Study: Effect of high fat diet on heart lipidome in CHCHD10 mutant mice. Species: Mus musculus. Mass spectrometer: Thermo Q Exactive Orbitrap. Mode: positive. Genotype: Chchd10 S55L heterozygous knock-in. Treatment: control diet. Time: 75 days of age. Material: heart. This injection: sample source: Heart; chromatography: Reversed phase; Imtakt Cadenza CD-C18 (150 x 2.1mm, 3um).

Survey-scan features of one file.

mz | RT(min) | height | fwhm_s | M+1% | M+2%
551.5037 | 24.23 | 1.9e7 | 12 | 55 | -
848.6834 | 24.23 | 1.6e7 | 16 | - | -
985.8968 | 24.23 | 1.3e7 | 14 | - | -
958.8780 | 24.29 | 4.3e7 | 17 | - | -
944.8625 | 24.29 | 3.4e7 | 17 | - | -
984.8941 | 24.29 | 1.7e7 | 16 | - | -
971.8813 | 24.29 | 8.8e6 | 14 | - | -
854.7269 | 24.31 | 1.1e7 | 18 | - | -
879.7393 | 24.33 | 1.9e7 | 19 | - | -
905.7560 | 24.33 | 1.0e7 | 10 | 53 | -
926.8153 | 24.35 | 1.5e8 | 13 | 70 | -
862.7845 | 24.37 | 1.6e8 | 8 | 60 | 18
888.8000 | 24.37 | 1.0e8 | 10 | 62 | 24
836.7692 | 24.37 | 9.9e7 | 8 | 59 | 19
952.8308 | 24.37 | 6.5e7 | 10 | 63 | -
978.8462 | 24.37 | 1.7e7 | 11 | 73 | 26
810.7537 | 24.37 | 1.2e7 | 10 | 58 | 19
914.8154 | 24.39 | 3.0e7 | 8 | 72 | 32
986.9096 | 24.45 | 4.0e7 | 10 | 67 | 26
972.8940 | 24.45 | 2.9e7 | 8 | 73 | -
907.7702 | 24.45 | 1.9e7 | 7 | 62 | -
902.8154 | 24.47 | 1.9e9 | 12 | 65 | 22
946.8780 | 24.47 | 5.0e7 | 16 | 62 | -
881.7552 | 24.47 | 2.0e7 | 20 | - | -
928.8306 | 24.49 | 1.2e8 | 18 | - | -
960.8936 | 24.49 | 6.1e7 | 14 | 70 | 24
603.5341 | 24.49 | 5.5e7 | 12 | 48 | 11
876.8001 | 24.51 | 3.3e9 | 13 | 63 | 20
850.7847 | 24.55 | 2.6e9 | 12 | 60 | 19
577.5184 | 24.55 | 1.0e8 | 12 | 40 | 10
929.8340 | 24.55 | 8.2e7 | 17 | - | -
908.8068 | 24.55 | 9.8e6 | 12 | 63 | -
551.5029 | 24.57 | 3.3e7 | 12 | 41 | 9
824.7690 | 24.61 | 2.2e8 | 11 | 55 | 16
934.8776 | 24.61 | 5.4e7 | 16 | 66 | 23
920.8623 | 24.61 | 4.6e7 | 13 | 63 | -
882.7557 | 24.63 | 1.2e7 | 20 | - | -
855.7397 | 24.65 | 1.5e7 | 14 | 70 | 24
894.8452 | 24.65 | 7.5e6 | 10 | 48 | -
954.8464 | 24.67 | 3.1e7 | 13 | 75 | -
786.5995 | 24.67 | 2.0e7 | 6 | 41 | -
910.8217 | 24.67 | 1.5e7 | 12 | 56 | -
760.5832 | 24.67 | 1.1e7 | 8 | - | -
980.8613 | 24.67 | 9.5e6 | 12 | 74 | -
810.5996 | 24.67 | 9.2e6 | 7 | 42 | -
758.5687 | 24.67 | 8.8e6 | 8 | - | -
890.8155 | 24.69 | 1.1e8 | 10 | 63 | 24
916.8309 | 24.69 | 6.3e7 | 11 | 59 | -
884.8052 | 24.69 | 8.9e6 | 11 | 55 | -
864.8002 | 24.71 | 7.4e7 | 10 | 63 | 22
838.7843 | 24.71 | 9.1e6 | 12 | 53 | 20
860.8062 | 24.79 | 1.8e7 | 10 | 71 | 15
834.7895 | 24.79 | 1.2e7 | 12 | 51 | 14
935.8014 | 24.79 | 8.8e6 | 8 | 46 | -
886.8213 | 24.79 | 7.8e6 | 24 | 78 | -
369.3511 | 24.81 | 2.5e7 | 8 | 31 | -
690.6174 | 24.81 | 2.0e7 | 8 | 55 | 17
930.8465 | 24.83 | 3.2e8 | 11 | 67 | 25
904.8311 | 24.85 | 1.3e9 | 11 | 65 | 22
956.8621 | 24.85 | 3.9e7 | 13 | 63 | -
988.9246 | 24.85 | 3.6e7 | 10 | 70 | 23
974.9096 | 24.85 | 2.5e7 | 11 | 72 | 28
909.7852 | 24.85 | 2.0e7 | 14 | 59 | 17
1014.9393 | 24.85 | 9.4e6 | 10 | 73 | 27
605.5497 | 24.87 | 2.6e7 | 11 | 45 | 8
878.8158 | 24.89 | 1.3e9 | 11 | 60 | 20
962.9086 | 24.89 | 3.7e7 | 11 | 65 | 25
948.8929 | 24.89 | 3.3e7 | 8 | 54 | 22
579.5345 | 24.91 | 1.1e7 | 10 | 47 | -
852.7993 | 24.95 | 1.3e8 | 11 | 55 | 15
883.7710 | 24.95 | 2.0e7 | 14 | 62 | 14
912.8351 | 24.95 | 9.3e6 | 16 | 59 | -
944.8620 | 25.03 | 1.0e7 | 13 | 75 | -
666.6177 | 25.03 | 7.2e6 | 7 | 53 | 13
918.8468 | 25.05 | 3.6e7 | 12 | 65 | -
892.8314 | 25.05 | 3.0e7 | 12 | 59 | 21
862.8212 | 25.13 | 4.2e7 | 8 | 62 | 18
888.8368 | 25.13 | 1.2e7 | 10 | 75 | 20
958.8781 | 25.15 | 5.5e7 | 10 | 66 | 27
563.5393 | 25.15 | 1.2e7 | 8 | 38 | 10
836.8056 | 25.17 | 2.8e7 | 8 | 58 | 19
984.8934 | 25.17 | 1.1e7 | 11 | 71 | -
932.8624 | 25.19 | 1.6e8 | 8 | 69 | 24
937.8173 | 25.19 | 8.4e6 | 8 | 54 | 16
906.8469 | 25.23 | 2.0e8 | 8 | 64 | 21
911.8020 | 25.23 | 1.1e7 | 8 | 56 | 19
881.8346 | 25.25 | 1.5e7 | 8 | 30 | 6
946.8780 | 25.33 | 9.1e6 | 11 | 65 | -
920.8624 | 25.35 | 8.0e6 | 13 | 62 | 26
369.3513 | 25.39 | 1.9e7 | 7 | 29 | 4
986.9097 | 25.43 | 1.3e7 | 10 | 73 | 29
890.8526 | 25.43 | 8.3e6 | 8 | 63 | 18
864.8368 | 25.45 | 9.7e6 | 8 | 63 | 21
960.8939 | 25.47 | 2.9e7 | 10 | 67 | 24
934.8782 | 25.51 | 2.1e7 | 10 | 64 | 23
1195.1240 | 25.63 | 1.4e7 | 8 | 93 | 43
876.8001 | 27.43 | 1.1e7 | 5 | 59 | -
850.7844 | 27.43 | 9.2e6 | 5 | 51 | 17
848.7696 | 27.43 | 8.5e6 | 5 | 61 | -
874.7851 | 27.43 | 7.5e6 | 5 | 60 | -
786.5998 | 27.51 | 5.0e7 | 4 | 48 | -
788.6140 | 27.51 | 2.3e7 | 4 | 43 | 12
760.5839 | 27.51 | 1.8e7 | 5 | 48 | 14
810.5997 | 27.51 | 1.6e7 | 5 | 47 | -
812.6140 | 27.51 | 7.6e6 | 4 | 45 | -
758.5691 | 27.53 | 1.4e7 | 6 | 46 | -
784.5844 | 27.53 | 9.4e6 | 6 | 49 | -
